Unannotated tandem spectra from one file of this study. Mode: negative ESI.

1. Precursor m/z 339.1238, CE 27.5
SMALL PEAKS (≤ 5 %): 201.0555 237.0765
MID-SIZE PEAKS (5–30 %): 105.0335 149.0235 157.0650 167.0342 219.0659 269.0818 321.1132
BIG PEAKS (> 30 %): 119.0492 339.1237

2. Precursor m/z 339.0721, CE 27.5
SMALL PEAKS (≤ 5 %): 178.0221
MID-SIZE PEAKS (5–30 %): 133.0285
BIG PEAKS (> 30 %): 177.0185

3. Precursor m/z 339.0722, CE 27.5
SMALL PEAKS (≤ 5 %): 109.0283 178.0220 201.0186
MID-SIZE PEAKS (5–30 %): 133.0286 339.0717
BIG PEAKS (> 30 %): 177.0187

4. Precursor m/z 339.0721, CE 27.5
MID-SIZE PEAKS (5–30 %): 109.0284 339.0719
BIG PEAKS (> 30 %): 91.0177 135.0078 153.0184

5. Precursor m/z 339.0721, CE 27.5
SMALL PEAKS (≤ 5 %): 109.0284 201.0187
MID-SIZE PEAKS (5–30 %): 133.0286 219.0294 339.0721
BIG PEAKS (> 30 %): 177.0186

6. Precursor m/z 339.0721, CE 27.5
SMALL PEAKS (≤ 5 %): 178.0218
MID-SIZE PEAKS (5–30 %): 133.0285
BIG PEAKS (> 30 %): 177.0185

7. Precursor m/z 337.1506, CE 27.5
MID-SIZE PEAKS (5–30 %): 111.0077
BIG PEAKS (> 30 %): 59.0125

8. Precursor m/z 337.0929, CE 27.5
MID-SIZE PEAKS (5–30 %): 85.0282 93.0333
BIG PEAKS (> 30 %): 191.0554

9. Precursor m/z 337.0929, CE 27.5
MID-SIZE PEAKS (5–30 %): 59.0125 85.0282 87.0075 93.0333 119.0491 163.0391 173.0447
BIG PEAKS (> 30 %): 191.0554

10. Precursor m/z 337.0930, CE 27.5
SMALL PEAKS (≤ 5 %): 192.0588
MID-SIZE PEAKS (5–30 %): 85.0282 93.0333
BIG PEAKS (> 30 %): 191.0554

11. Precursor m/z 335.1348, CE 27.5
SMALL PEAKS (≤ 5 %): 99.0076 135.0444 293.1242
MID-SIZE PEAKS (5–30 %): 83.0126 89.0231 113.0234 131.0703 138.0188 161.0448
BIG PEAKS (> 30 %): 59.0125 71.0126 73.0282 101.0233 335.1349

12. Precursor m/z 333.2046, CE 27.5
SMALL PEAKS (≤ 5 %): 125.9924 223.0907
MID-SIZE PEAKS (5–30 %): 71.0125 165.0160 221.0793 254.0769 333.2049
BIG PEAKS (> 30 %): 222.0869

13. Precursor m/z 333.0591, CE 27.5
MID-SIZE PEAKS (5–30 %): 96.9684 171.0056 241.0115
BIG PEAKS (> 30 %): 78.9578 152.9949 333.0591

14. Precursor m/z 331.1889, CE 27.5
SMALL PEAKS (≤ 5 %): 236.1027
MID-SIZE PEAKS (5–30 %): 71.0125 141.0911 165.0161 193.0840 209.0789 221.0786 254.0771 331.1891
BIG PEAKS (> 30 %): 222.0869 223.0945

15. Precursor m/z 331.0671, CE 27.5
SMALL PEAKS (≤ 5 %): 57.0333 65.0018 81.0334 97.0284 122.0360 123.0076 169.0500 175.0030 193.0136 313.0566
MID-SIZE PEAKS (5–30 %): 83.0126 107.0130 124.0155 149.9949 151.0384 169.0134
BIG PEAKS (> 30 %): 125.0234 151.0028 168.0056 331.0671

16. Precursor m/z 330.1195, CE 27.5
SMALL PEAKS (≤ 5 %): 85.0282 101.0232 134.0601 175.0630 194.0813 222.0759 270.0247 313.1114
MID-SIZE PEAKS (5–30 %): 59.0125 71.0126 87.0075 89.0233 123.0441 136.0757 151.0392 152.0707 169.0498 176.0709 330.1192
BIG PEAKS (> 30 %): 122.0601 150.0551 312.1088

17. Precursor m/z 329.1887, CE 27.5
MID-SIZE PEAKS (5–30 %): 69.2416 69.9691 77.0002 98.2056 123.2245 131.5410 184.3011 296.6259
BIG PEAKS (> 30 %): 69.2484

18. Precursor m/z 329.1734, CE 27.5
SMALL PEAKS (≤ 5 %): 59.0124 78.9579 80.0257
MID-SIZE PEAKS (5–30 %): 57.0332 135.0806 139.1121 152.9948 179.1046 193.0841 223.0948 255.1598 285.1836 301.1784 317.1726 329.1738
BIG PEAKS (> 30 %): 207.0997

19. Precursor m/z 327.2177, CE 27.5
SMALL PEAKS (≤ 5 %): 69.9935 127.1118
MID-SIZE PEAKS (5–30 %): 69.0332 119.0857 137.0963 197.1180 201.1124 309.2073
BIG PEAKS (> 30 %): 171.1018 327.2177

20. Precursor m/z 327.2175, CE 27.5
SMALL PEAKS (≤ 5 %): 57.0332 69.0333 97.0281 97.0645 125.0960 127.1117 137.0963 167.1429 172.1049 183.1378 193.1222 201.1129 209.1183 221.1181 239.1285 291.1971
MID-SIZE PEAKS (5–30 %): 85.0282 211.1334 229.1440
BIG PEAKS (> 30 %): 171.1018 327.2176

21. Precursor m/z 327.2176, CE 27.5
SMALL PEAKS (≤ 5 %): 69.0332
MID-SIZE PEAKS (5–30 %): 119.0853 137.0961 201.1126 309.2066
BIG PEAKS (> 30 %): 171.1018 327.2176

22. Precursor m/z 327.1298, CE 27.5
SMALL PEAKS (≤ 5 %): 55.0175 83.0126
MID-SIZE PEAKS (5–30 %): 58.0047 72.9919 73.0283 85.0283 87.0075 93.0334 95.0126 113.0234 119.0340 119.0490 134.0463 135.0441 147.0441 161.0450 165.0550 179.0551 267.1068
BIG PEAKS (> 30 %): 59.0125 71.0125 89.0232 101.0232 165.0759 327.1303

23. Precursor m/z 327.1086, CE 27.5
SMALL PEAKS (≤ 5 %): 57.0333 65.0617 147.0815 164.8724
MID-SIZE PEAKS (5–30 %): 69.0333 72.9917 83.0126 85.0282 87.0076 89.0230 93.0330 95.0126 113.0231 113.1275 119.0341 121.0283 123.0440 149.0233 161.0445 164.0832 165.0557 267.0887 312.1003
BIG PEAKS (> 30 %): 59.0125 71.0125 73.0282 101.0233 147.0441

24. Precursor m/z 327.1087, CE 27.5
SMALL PEAKS (≤ 5 %): 147.0446 149.0444 161.0448
MID-SIZE PEAKS (5–30 %): 83.0126 89.0232 113.0237
BIG PEAKS (> 30 %): 59.0126 71.0126 73.0282 101.0233

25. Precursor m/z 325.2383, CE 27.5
SMALL PEAKS (≤ 5 %): 69.0334 71.0489 227.1282 249.2221 275.2005 294.2142
MID-SIZE PEAKS (5–30 %): 125.0961 139.1117 153.0912 177.1276 183.0115 197.0274 201.1125 211.1332 213.1125 307.1916 307.2276 310.2144
BIG PEAKS (> 30 %): 195.1385 293.2123 325.2382

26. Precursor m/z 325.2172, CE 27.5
SMALL PEAKS (≤ 5 %): 150.0994
MID-SIZE PEAKS (5–30 %): 164.1153 183.0114
BIG PEAKS (> 30 %): 149.0962 163.1120 325.2176

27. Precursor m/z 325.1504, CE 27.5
MID-SIZE PEAKS (5–30 %): 71.0128 101.0235 161.0444 265.1290
BIG PEAKS (> 30 %): 59.0125

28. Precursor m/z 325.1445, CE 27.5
SMALL PEAKS (≤ 5 %): 136.0521 177.0914
MID-SIZE PEAKS (5–30 %): 163.0392 164.0470 175.0392 220.1056 325.1445
BIG PEAKS (> 30 %): 219.1021

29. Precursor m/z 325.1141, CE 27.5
SMALL PEAKS (≤ 5 %): 95.0133 114.9645 181.0707
MID-SIZE PEAKS (5–30 %): 72.9918 73.0284 85.0283 89.0231 99.0439 101.0233 113.0235 119.0341 145.0496 161.0448 163.0601 307.1041
BIG PEAKS (> 30 %): 59.0125 71.0125 75.0074 325.1140

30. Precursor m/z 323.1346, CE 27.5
SMALL PEAKS (≤ 5 %): 101.0234 161.0445
MID-SIZE PEAKS (5–30 %): 71.0124
BIG PEAKS (> 30 %): 59.0125

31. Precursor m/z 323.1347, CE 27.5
SMALL PEAKS (≤ 5 %): 54.9355 161.0448 303.2688
MID-SIZE PEAKS (5–30 %): 85.0284 99.0439 113.0234 119.0339 143.0340
BIG PEAKS (> 30 %): 59.0125 71.0125 89.0232 101.0234 323.1336

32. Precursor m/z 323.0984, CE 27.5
MID-SIZE PEAKS (5–30 %): 59.0125 71.0125 89.0232 143.0341
BIG PEAKS (> 30 %): 99.0440

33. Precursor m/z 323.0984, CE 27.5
MID-SIZE PEAKS (5–30 %): 59.0125 71.0125 89.0232 143.0340
BIG PEAKS (> 30 %): 99.0440

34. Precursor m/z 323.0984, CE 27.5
SMALL PEAKS (≤ 5 %): 101.0232 323.0980
MID-SIZE PEAKS (5–30 %): 59.0125 71.0125 89.0232 143.0341
BIG PEAKS (> 30 %): 99.0440

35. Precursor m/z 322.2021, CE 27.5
SMALL PEAKS (≤ 5 %): 191.0552 201.1126
MID-SIZE PEAKS (5–30 %): 128.1071 322.2026
BIG PEAKS (> 30 %): 130.0863

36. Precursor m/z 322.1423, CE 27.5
SMALL PEAKS (≤ 5 %): 119.0855 197.1176 217.1592
MID-SIZE PEAKS (5–30 %): 71.0489 121.1012 125.0961 137.0962 149.0963 171.1018 185.1175 273.1859
BIG PEAKS (> 30 %): 291.1965 305.2121

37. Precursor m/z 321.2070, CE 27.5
SMALL PEAKS (≤ 5 %): 83.0488 95.0490 97.0648 111.0803 137.0959 141.0912 151.0753 159.1166 178.1310 191.1432 233.1532 245.1910 303.1959 306.1851
MID-SIZE PEAKS (5–30 %): 71.0489 81.0331 109.0281 109.0648 127.0754 137.0601 149.0963 195.1383 235.1339 249.1492 289.1814
BIG PEAKS (> 30 %): 111.0441 177.1277 321.2070

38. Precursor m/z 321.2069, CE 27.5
SMALL PEAKS (≤ 5 %): 97.0645 109.0648 191.1434
MID-SIZE PEAKS (5–30 %): 81.0335 151.1120 233.1542 249.1497 265.1804 289.1815 306.1837
BIG PEAKS (> 30 %): 71.0489 321.2069

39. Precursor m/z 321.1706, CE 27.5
SMALL PEAKS (≤ 5 %): 178.0630 205.1234
MID-SIZE PEAKS (5–30 %): 57.0332 71.0490 81.0333 83.0491 93.0333 97.0647 107.0490 109.0647 111.0440 121.0286 121.0649 123.0805 135.0442 149.0600 167.0706 171.1018 185.1175 223.1340 247.1342 289.1804 303.1603
BIG PEAKS (> 30 %): 95.0490 125.0961 151.0755 265.1443 321.1712

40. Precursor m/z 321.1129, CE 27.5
MID-SIZE PEAKS (5–30 %): 157.0650 201.0550 321.1130
BIG PEAKS (> 30 %): 119.0491

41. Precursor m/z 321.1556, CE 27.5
SMALL PEAKS (≤ 5 %): 89.0232
MID-SIZE PEAKS (5–30 %): 71.0126
BIG PEAKS (> 30 %): 59.0125

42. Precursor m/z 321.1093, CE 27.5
MID-SIZE PEAKS (5–30 %): 73.0280 80.0492 84.0444 85.0281 87.0073 89.0231 94.0288 95.0488 97.0157 101.0233 113.0232 119.0336 124.0394 136.0757 161.0444 181.0373 215.1189 279.1451
BIG PEAKS (> 30 %): 59.0125 71.0126 92.0494 110.0601 122.0600 136.0393 203.1184 247.1084 259.1086 321.1093

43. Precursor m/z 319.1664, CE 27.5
SMALL PEAKS (≤ 5 %): 112.0757 153.1031 231.1017
MID-SIZE PEAKS (5–30 %): 58.0285 72.0078 91.0541 154.0864 275.1765
BIG PEAKS (> 30 %): 129.1023 147.0443 164.0709 171.1131 233.1657 319.1662

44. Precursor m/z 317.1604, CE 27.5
SMALL PEAKS (≤ 5 %): 58.0284 108.0444 258.0774
MID-SIZE PEAKS (5–30 %): 59.0125 71.0126 71.0490 97.0282 97.0647 101.0232 123.0316 125.0962 163.1120 226.1158 244.1259 255.1138 273.1247
BIG PEAKS (> 30 %): 99.0076 181.1227 199.1333 207.1021 225.1128 243.1236 317.1602

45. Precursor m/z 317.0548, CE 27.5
SMALL PEAKS (≤ 5 %): 78.9847 79.9562 85.0283 87.0076 96.9683 101.0235 122.9747 125.0231 134.9756 148.9903 206.9953
MID-SIZE PEAKS (5–30 %): 71.0126 78.9579 94.9798 152.9852 164.9856 225.0070
BIG PEAKS (> 30 %): 80.9640 317.0548

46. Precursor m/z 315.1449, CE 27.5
MID-SIZE PEAKS (5–30 %): 179.1069 198.1210 241.1079 315.1448
BIG PEAKS (> 30 %): 197.1176

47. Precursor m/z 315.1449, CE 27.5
SMALL PEAKS (≤ 5 %): 69.0333 108.0208 109.0283 198.1207
MID-SIZE PEAKS (5–30 %): 135.0442 179.1069 241.1078 315.1454
BIG PEAKS (> 30 %): 197.1176

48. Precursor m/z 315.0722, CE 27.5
MID-SIZE PEAKS (5–30 %): 109.0287 153.0186 315.0722
BIG PEAKS (> 30 %): 108.0206 152.0106

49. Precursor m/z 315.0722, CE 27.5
MID-SIZE PEAKS (5–30 %): 153.0185
BIG PEAKS (> 30 %): 108.0206 109.0285 152.0106 315.0722

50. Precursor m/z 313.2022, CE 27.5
SMALL PEAKS (≤ 5 %): 57.0333 59.0125 69.0333 123.0807 125.0961 127.1118 167.1438 172.1049 177.1266 183.1385 185.1180 193.1223 209.1181 212.1363 221.1179 239.1287 277.1807 295.1918
MID-SIZE PEAKS (5–30 %): 83.0489 85.0282 171.1018 229.1441
BIG PEAKS (> 30 %): 211.1334 313.2021

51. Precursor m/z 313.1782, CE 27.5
SMALL PEAKS (≤ 5 %): 57.0332 93.0333 139.1120 147.0809 175.0734 185.0052 209.0793 217.1598 227.1809 243.1740 246.1957 293.1527 295.1673 311.1621
MID-SIZE PEAKS (5–30 %): 121.1012 207.0998 245.1909
BIG PEAKS (> 30 %): 313.1786

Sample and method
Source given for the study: Morus alba
Acquired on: Q Exactive
Study: Reference metabolome of Morus alba, several tissues, redundant spectra removed
